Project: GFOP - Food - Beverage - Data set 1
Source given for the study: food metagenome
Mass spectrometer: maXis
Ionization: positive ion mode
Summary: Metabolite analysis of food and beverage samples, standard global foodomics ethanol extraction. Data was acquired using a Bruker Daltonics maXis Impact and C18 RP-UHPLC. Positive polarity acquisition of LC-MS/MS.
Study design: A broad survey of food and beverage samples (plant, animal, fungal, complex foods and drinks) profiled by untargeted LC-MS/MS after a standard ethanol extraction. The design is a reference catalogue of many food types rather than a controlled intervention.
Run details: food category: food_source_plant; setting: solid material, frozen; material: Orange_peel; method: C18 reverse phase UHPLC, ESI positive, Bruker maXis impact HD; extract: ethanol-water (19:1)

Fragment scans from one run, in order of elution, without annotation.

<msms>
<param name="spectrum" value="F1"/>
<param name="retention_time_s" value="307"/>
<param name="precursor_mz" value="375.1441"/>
<mz_values>375.1446 287.0452 214.0454 212.0634 211.0596 197.0417 196.0352 191.0690 178.0233 177.0545 168.0423 164.0785 163.0767 151.0425 150.0303 145.0275</mz_values>
<intensity_values>8 6 4 18 100 4 28 19 10 12 5 4 8 5 15 11</intensity_values>
</msms>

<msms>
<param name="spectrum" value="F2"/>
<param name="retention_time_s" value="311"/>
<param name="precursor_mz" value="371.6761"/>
<mz_values>371.6755 363.1717 362.6712 353.6638 350.1630 349.6612 341.1592 340.6561 335.6654 328.1490 327.1604 326.6594 305.1411 299.1406 298.1454 285.1407 279.1253 271.1108 270.1171 262.1256 257.1079 254.1195 230.1169 221.1133 212.1058 211.0914 207.0853 145.0264</mz_values>
<intensity_values>100 16 33 16 40 96 27 79 16 36 19 26 22 18 15 40 19 11 17 13 20 13 17 12 11 13 10 13</intensity_values>
</msms>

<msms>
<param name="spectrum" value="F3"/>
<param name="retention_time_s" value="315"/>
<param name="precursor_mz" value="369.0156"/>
<mz_values>358.1039 357.0972 344.0858 343.0811 329.1010 328.0915 328.0567 327.0500 315.0860 313.0730 181.0150 153.0167</mz_values>
<intensity_values>11 11 2 100 3 1 2 1 6 1 3 2</intensity_values>
</msms>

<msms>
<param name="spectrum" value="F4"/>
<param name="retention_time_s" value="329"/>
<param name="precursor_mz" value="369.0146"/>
<mz_values>358.1043 357.0966 344.0846 343.0809 341.1015 341.0722 340.0944 339.0865 329.1016 328.0920 328.0579 327.0858 327.0529 325.0707 315.0858 314.0776 313.0713 312.0992 311.0912 310.0830 297.0753 296.0677 283.0962 282.0893 269.0808 163.0751 153.0185 151.0390</mz_values>
<intensity_values>19 28 2 100 7 3 13 12 26 1 2 6 3 2 16 2 2 37 8 3 4 2 3 1 2 1 2 2</intensity_values>
</msms>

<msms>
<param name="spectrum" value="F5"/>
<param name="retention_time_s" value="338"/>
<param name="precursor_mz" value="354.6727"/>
<mz_values>354.6744 340.6769 332.1616 323.1603 306.1284 305.1543 298.1290 292.1512 289.1223 285.1373 284.1323 281.1422 276.1411 256.1070 245.1279 241.1006 228.0936 214.0970 202.0659 194.1157 120.0789</mz_values>
<intensity_values>100 20 7 5 6 9 10 11 10 7 25 7 7 5 6 6 9 6 10 7 6</intensity_values>
</msms>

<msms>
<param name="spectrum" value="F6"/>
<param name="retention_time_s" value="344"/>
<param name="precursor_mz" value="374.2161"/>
<mz_values>359.1066 359.0782 358.1045 357.0964 345.0981 344.0850 343.0801 342.0739 341.0975 340.0963 338.1955 329.1015 328.0604 317.0616 315.0858 314.0723 313.1021 313.0696 312.1785 312.0977 300.0621 299.0562 298.0802 297.0742 271.0600 154.1630 135.0440 58.9652</mz_values>
<intensity_values>4 6 16 11 4 17 100 4 4 10 7 5 5 3 10 5 4 4 6 14 4 3 6 16 4 4 7 3</intensity_values>
</msms>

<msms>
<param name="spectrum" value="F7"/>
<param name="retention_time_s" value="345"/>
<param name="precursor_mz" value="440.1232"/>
<mz_values>416.0940 413.0803 410.0730 409.0832 407.0849 402.0746 401.0709 400.0842 394.0612 393.0736 392.3255 392.0714 387.0799 386.0463 381.0597 379.0553 373.0906 371.0613 358.0501 329.0407 320.0342</mz_values>
<intensity_values>8 1 11 8 3 8 100 1 3 3 1 6 2 3 2 1 2 2 1 6 2</intensity_values>
</msms>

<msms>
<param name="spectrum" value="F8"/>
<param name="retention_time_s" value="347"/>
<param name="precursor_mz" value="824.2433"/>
<mz_values>811.4760 505.1016 445.0819 443.1283 427.1263 426.1251 425.7173 425.2131 425.1212 411.1045 410.0984 396.0807 395.0712 366.0994 365.0996</mz_values>
<intensity_values>1 3 3 2 1 14 1 1 100 2 12 1 8 1 7</intensity_values>
</msms>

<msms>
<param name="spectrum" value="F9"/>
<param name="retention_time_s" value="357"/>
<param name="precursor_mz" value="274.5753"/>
<mz_values>257.0491 249.0479 248.0438 242.0255 241.0358 239.0443 234.0292 233.0185 230.0378 228.0276 227.0149 226.0283 225.0217 224.0173 220.0305 219.0228 218.0148 216.0232 214.0289 212.0239 211.0242 210.0159 205.0264 204.0124 196.0203 195.0135 191.0263 165.0545</mz_values>
<intensity_values>35 6 100 6 11 8 26 29 10 9 7 15 49 11 7 40 13 6 5 6 15 12 11 10 13 6 13 12</intensity_values>
</msms>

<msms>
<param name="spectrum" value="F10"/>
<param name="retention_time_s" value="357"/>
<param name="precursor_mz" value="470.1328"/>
<mz_values>455.1125 454.1184 448.1035 446.1062 441.0910 440.0848 439.0944 437.1022 433.0764 432.0810 431.3138 431.0819 430.0931 426.0856 425.0655 424.0737 423.0806 422.0802 417.0865 416.0580 411.0633 410.0737 408.0675 402.0610 388.0662 344.0456 335.0452 303.0863</mz_values>
<intensity_values>10 4 3 16 7 100 20 5 6 10 3 92 4 3 3 9 4 8 14 6 3 3 4 14 4 4 3 2</intensity_values>
</msms>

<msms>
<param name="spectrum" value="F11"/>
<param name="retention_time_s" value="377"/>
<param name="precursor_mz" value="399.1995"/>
<mz_values>399.1982 388.1141 387.1089 374.0959 373.0920 370.1025 369.0955 358.0688 357.0620 355.0816 345.0996 342.1136 340.0566 330.0719 327.0872 315.0500 312.0672</mz_values>
<intensity_values>3 12 5 6 100 2 2 5 1 10 1 1 1 4 2 3 1</intensity_values>
</msms>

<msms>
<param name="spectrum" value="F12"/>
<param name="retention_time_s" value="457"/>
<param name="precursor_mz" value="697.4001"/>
<mz_values>697.3928 695.4537 669.4025 601.5128 600.5130 599.5048 597.4856 576.5083 575.5018 571.2642 570.2614 516.3214 502.1981 429.1820 417.1786 369.2544 343.2763 337.2758 309.1230 282.1087 265.0820 251.2121 241.2182 230.1900 197.2086 196.2061 128.1444 120.0814</mz_values>
<intensity_values>19 5 5 5 7 17 8 6 8 11 9 5 6 9 6 20 12 6 5 13 6 17 6 5 17 100 5 29</intensity_values>
</msms>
